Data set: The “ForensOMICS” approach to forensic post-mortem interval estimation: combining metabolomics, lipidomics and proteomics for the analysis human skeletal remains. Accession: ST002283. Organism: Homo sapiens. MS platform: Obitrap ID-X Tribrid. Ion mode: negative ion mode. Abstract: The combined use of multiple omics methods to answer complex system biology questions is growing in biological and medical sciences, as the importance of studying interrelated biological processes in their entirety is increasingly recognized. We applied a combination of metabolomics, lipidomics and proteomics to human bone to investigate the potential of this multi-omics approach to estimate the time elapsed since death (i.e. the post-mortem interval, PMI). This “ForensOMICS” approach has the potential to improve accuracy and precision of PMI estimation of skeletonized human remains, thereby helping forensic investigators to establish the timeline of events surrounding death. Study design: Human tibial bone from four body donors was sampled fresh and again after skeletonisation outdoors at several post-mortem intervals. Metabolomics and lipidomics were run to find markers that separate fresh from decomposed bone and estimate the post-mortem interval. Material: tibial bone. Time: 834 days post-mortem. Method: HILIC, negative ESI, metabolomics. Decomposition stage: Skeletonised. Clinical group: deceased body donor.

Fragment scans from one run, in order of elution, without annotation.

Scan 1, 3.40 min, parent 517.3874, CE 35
     Mass     Abund
===================
 164.0471        21
 244.8868        16
 398.3180        17
 413.3407        13
 419.4232        19
 463.4147        13
 473.4847        11
 481.4245        84
 499.4627        20
 517.3881       100

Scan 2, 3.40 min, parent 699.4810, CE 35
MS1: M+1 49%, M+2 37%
     Mass     Abund
===================
 122.9649        11
 140.8163        10
 406.3448        42
 414.6975        11
 424.3555        52
 426.3634        12
 565.3813        34
 567.2271        12
 663.5089       100
 665.5150        29

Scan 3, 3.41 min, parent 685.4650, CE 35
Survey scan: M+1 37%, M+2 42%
     Mass     Abund
===================
 174.9549        47
 406.3417        38
 413.2196       100
 424.3521        44
 466.4033        21
 481.2067        48
 507.3177        43
 639.4128        30
 649.4893        97
 685.4645        81

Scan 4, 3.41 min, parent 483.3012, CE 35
     Mass     Abund
===================
  71.0956         3
 116.0499         5
 132.0448        10
 203.9401         3
 257.2011         3
 259.0866         4
 366.2416         5
 421.4305        27
 465.4209        16
 483.3000       100

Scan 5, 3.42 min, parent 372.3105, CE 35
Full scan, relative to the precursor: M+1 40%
     Mass     Abund
===================
 103.3214        15
 110.2149        14
 127.1689        17
 132.1824        17
 147.2903        17
 147.2992        25
 147.3078        58
 147.3190        49
 147.3277        25
 173.4090       100

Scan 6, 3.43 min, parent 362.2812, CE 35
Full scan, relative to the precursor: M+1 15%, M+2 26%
     Mass     Abund
===================
  61.9879       100
  64.9835        51
 150.0499        50
 343.9802        51
 350.8366        58

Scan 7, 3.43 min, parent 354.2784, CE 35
     Mass     Abund
===================
  76.0094        60
 107.9034        53
 197.8034        54
 206.1579        57
 290.2565        58
 348.2564        60
 348.2847        50
 354.2786       100

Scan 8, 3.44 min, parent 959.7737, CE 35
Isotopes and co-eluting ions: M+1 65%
     Mass     Abund
===================
 189.8959        21
 262.2488        24
 306.3049        20
 432.3573        39
 450.3703        32
 472.0071        22
 475.2274        21
 675.5042       100
 760.8927        24
 883.5096        22

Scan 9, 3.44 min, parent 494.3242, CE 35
     Mass     Abund
===================
 142.9274        22
 225.9986        45
 251.0239        21
 289.1656        22
 316.0478        54
 448.1450        88
 470.0787        27
 494.3255       100

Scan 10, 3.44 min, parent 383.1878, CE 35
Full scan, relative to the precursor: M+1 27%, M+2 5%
     Mass     Abund
===================
  67.9083         2
  84.9381         4
  99.9251        13
 100.9329         8
 115.9201         4
 116.9278        45
 246.8840         3
 268.7592         2
 353.1782         3
 383.1877       100

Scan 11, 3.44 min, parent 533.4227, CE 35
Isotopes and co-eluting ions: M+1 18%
     Mass     Abund
===================
  87.9654         8
 111.0624         8
 127.8996         8
 204.8223        10
 207.8337         8
 310.1502         9
 413.8155         8
 437.0352         9
 533.4222       100

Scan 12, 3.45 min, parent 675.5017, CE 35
     Mass     Abund
===================
 128.9836        79
 151.1241        94
 261.0247        85
 308.1664        91
 335.8290        95
 405.1988        95
 430.8960        86
 511.1769        90
 530.1912        93
 635.0049       100

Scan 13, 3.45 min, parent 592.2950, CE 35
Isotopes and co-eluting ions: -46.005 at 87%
     Mass     Abund
===================
 128.9601        83
 151.8356        84
 181.0441        81
 265.9428        81
 275.9961        81
 278.9494        78
 497.9556        95
 592.2957       100

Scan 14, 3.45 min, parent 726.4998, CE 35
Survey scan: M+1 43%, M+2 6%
     Mass     Abund
===================
 106.0338        50
 107.0052        38
 112.9855        65
 138.0887        39
 160.1029        37
 272.2729        37
 352.9917        39
 465.9579        41
 580.3391        38
 726.5041       100

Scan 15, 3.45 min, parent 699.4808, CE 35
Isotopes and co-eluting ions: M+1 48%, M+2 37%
     Mass     Abund
===================
 130.0875         6
 168.1139         4
 186.1251         5
 323.2713         3
 406.3449        36
 424.3556        42
 425.2781         9
 454.3666        13
 663.5091       100
 699.4856        59

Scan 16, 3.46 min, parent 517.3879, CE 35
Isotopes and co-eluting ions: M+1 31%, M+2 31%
     Mass     Abund
===================
 112.9848        30
 164.0470        22
 312.8760        11
 318.3419         8
 409.1360         9
 413.3408        33
 432.8631        10
 481.4251        20
 499.4629        10
 517.3885       100

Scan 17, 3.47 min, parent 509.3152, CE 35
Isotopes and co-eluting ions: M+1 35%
     Mass     Abund
===================
  72.1068         5
  89.0725         6
 109.0482         6
 116.0498         7
 132.0446        13
 174.9554        15
 269.2306         6
 295.9614         6
 304.9124        29
 509.3159       100

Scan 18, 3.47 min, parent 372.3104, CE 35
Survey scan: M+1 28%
     Mass     Abund
===================
  66.2607        17
  71.3301        18
  74.7798        20
 107.6042        23
 111.9290        22
 135.5051        22
 146.4376        19
 173.4012        87
 173.4110       100
 318.3096        18

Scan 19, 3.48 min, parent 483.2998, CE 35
     Mass     Abund
===================
  70.9955        18
 136.9114        19
 169.7979        19
 218.2647        17
 278.9141        27
 348.0305        19
 421.4318       100
 465.4205        81
 468.4317        23
 483.2997        99

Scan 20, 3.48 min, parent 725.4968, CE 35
     Mass     Abund
===================
 130.0871        11
 131.0879         8
 169.8641         7
 207.2615         7
 432.3608        47
 450.3713        49
 480.3809        17
 604.4770         8
 689.5248       100
 725.5023        68

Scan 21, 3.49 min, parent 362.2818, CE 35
     Mass     Abund
===================
  61.9879       100
  84.9418        35
 256.7837        40
 284.9771        43
 311.8445        39
 317.8609        35

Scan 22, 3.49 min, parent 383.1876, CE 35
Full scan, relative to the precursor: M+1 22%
     Mass     Abund
===================
  69.0500         9
  78.0411        10
  99.9253        13
 116.9277        49
 140.1415        10
 316.1568        16
 383.1877       100

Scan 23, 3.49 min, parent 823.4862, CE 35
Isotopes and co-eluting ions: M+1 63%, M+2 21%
     Mass     Abund
===================
 100.9329        68
 115.9200        45
 115.9238         6
 132.9020         7
 143.0483         9
 158.9745       100
 204.2123         9
 321.7512        10
 769.8246         9
 816.9636        10

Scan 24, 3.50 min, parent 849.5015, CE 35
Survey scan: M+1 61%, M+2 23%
     Mass     Abund
===================
 100.9329        67
 115.9199        45
 158.9745       100
 363.6855         7
 369.3484         7
 376.0667         7
 429.7397         6
 442.5272         6
 516.2089         7
 743.5125         7

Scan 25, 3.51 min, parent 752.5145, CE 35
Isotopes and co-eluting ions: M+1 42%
     Mass     Abund
===================
 113.8650        35
 121.9677        34
 133.9598        35
 137.8179        40
 197.7859        49
 217.1345        54
 282.1764        45
 669.8747        53
 689.5219        93
 752.5125       100

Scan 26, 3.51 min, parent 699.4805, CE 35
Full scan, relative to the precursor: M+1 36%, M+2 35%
     Mass     Abund
===================
 130.0875         8
 168.1142         7
 281.1522         7
 292.0633         6
 312.2654         6
 323.2705         9
 406.3448        40
 424.3560        50
 663.5092       100
 699.4852        66

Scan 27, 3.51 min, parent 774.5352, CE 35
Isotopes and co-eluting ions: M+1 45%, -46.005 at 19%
     Mass     Abund
===================
 115.9202        12
 158.9746        13
 316.1671        13
 366.7498        13
 399.8049        13
 432.3570        22
 450.3678        48
 480.3781        24
 495.5783        14
 689.5201       100

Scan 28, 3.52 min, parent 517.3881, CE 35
     Mass     Abund
===================
  81.0788        28
 112.9850       100
 162.8170        27
 174.9556        28
 300.3371        30
 359.1511        30
 413.3386        30
 453.8039        27
 481.4250        44
 517.3896        96

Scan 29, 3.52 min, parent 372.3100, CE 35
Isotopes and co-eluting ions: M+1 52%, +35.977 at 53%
     Mass     Abund
===================
 109.0548        76
 150.9913        90
 152.1262        81
 173.0206        83
 184.0197       100

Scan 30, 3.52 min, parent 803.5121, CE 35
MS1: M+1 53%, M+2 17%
     Mass     Abund
===================
 104.0508         7
 112.9848       100
 121.1062        11
 139.0064        13
 186.9274        12
 190.8554        12
 225.2818        13
 266.8383        15
 558.1977        14
